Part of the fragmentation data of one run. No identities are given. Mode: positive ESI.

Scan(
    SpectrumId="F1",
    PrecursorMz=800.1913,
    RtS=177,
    mz=[361.9306,363.9280,365.9265,389.9261,391.9241,393.9219,517.0298,519.0282,521.0269,646.1310],
    height=[57.8,100.0,46.2,45.6,81.1,36.2,36.7,65.3,28.4,38.0]
)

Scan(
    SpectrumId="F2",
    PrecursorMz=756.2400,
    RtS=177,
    mz=[317.9781,319.9763,321.9739,345.9738,347.9717,473.0788,475.0781,477.0765,600.1823,602.1815],
    height=[66.0,100.0,20.2,60.5,68.7,62.3,69.7,19.6,36.6,37.1]
)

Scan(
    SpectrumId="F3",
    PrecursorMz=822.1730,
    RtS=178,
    mz=[121.0374,122.0398,196.1506,224.1466,378.2121,379.2154,409.1028,620.3256,820.1742,822.1725],
    height=[15.5,4.0,5.8,6.5,32.0,6.2,4.0,5.0,50.8,100.0]
)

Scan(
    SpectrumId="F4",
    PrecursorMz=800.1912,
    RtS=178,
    mz=[361.9303,363.9282,365.9260,389.9262,391.9242,393.9224,517.0296,519.0278,521.0260,646.1318],
    height=[57.7,100.0,43.6,44.0,77.6,37.1,32.9,68.7,29.3,35.4]
)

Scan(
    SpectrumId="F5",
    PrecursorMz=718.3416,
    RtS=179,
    mz=[282.0749,283.0796,284.0739,310.0733,312.0700,437.1785,438.1854,439.1822,564.2816,566.2811],
    height=[100.0,18.5,34.7,72.9,18.8,61.9,19.3,15.5,23.8,16.4]
)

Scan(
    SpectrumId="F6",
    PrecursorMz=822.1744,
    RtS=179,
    mz=[121.0378,196.1500,224.1465,378.2145,380.2166,518.2676,620.3197,638.3357,820.1768,822.1737],
    height=[12.0,8.3,5.5,15.5,5.0,4.4,6.4,5.7,46.9,100.0]
)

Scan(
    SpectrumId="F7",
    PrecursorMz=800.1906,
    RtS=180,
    mz=[361.9297,363.9276,365.9262,389.9259,391.9238,393.9217,517.0302,519.0274,521.0262,646.1302],
    height=[59.3,100.0,44.2,45.4,80.1,38.9,36.2,64.9,30.7,39.2]
)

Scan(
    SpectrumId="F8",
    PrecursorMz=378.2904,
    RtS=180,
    mz=[81.0380,107.0558,115.9321,117.0439,130.9779,147.0241,148.9887,184.1109,378.2914],
    height=[9.5,6.3,7.0,9.6,7.4,5.6,8.0,6.6,100.0]
)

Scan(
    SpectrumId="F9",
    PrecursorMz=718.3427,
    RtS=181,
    mz=[282.0770,284.0732,310.0731,311.0740,312.0686,437.1797,438.1816,439.1777,564.2826,565.2838],
    height=[100.0,35.1,70.5,12.6,29.6,56.5,20.1,18.9,30.5,19.4]
)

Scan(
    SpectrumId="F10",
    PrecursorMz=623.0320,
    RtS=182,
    mz=[331.9437,393.9637,413.9705,415.9662,455.9833,475.9894,477.9857,540.0035,558.0148,623.0320],
    height=[14.1,22.5,14.8,14.0,21.4,22.3,40.3,96.5,33.4,100.0]
)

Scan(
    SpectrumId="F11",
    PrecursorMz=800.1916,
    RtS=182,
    mz=[361.9301,363.9277,365.9264,389.9255,391.9243,393.9218,517.0298,519.0281,521.0270,646.1301],
    height=[58.5,100.0,49.2,47.6,97.4,38.3,45.7,72.4,32.3,38.0]
)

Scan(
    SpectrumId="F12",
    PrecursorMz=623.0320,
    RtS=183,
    mz=[331.9438,393.9635,413.9708,415.9664,455.9825,475.9897,477.9850,540.0037,558.0150,623.0317],
    height=[12.1,23.0,15.3,13.4,18.5,22.8,37.3,100.0,33.7,99.8]
)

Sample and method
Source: Moorena bouillonii
Mass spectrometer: impact HD
Study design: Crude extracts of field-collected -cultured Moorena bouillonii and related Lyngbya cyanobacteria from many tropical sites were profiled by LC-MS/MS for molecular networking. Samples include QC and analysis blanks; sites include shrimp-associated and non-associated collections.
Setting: Guam
Material: cyanobacterial biomass
Extract: dichloromethane-methanol (2:1)
Shrimp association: shrimp
Latitude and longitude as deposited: 13.44 N, 144.64 E
Dataset: Moorena bouillonii extracts
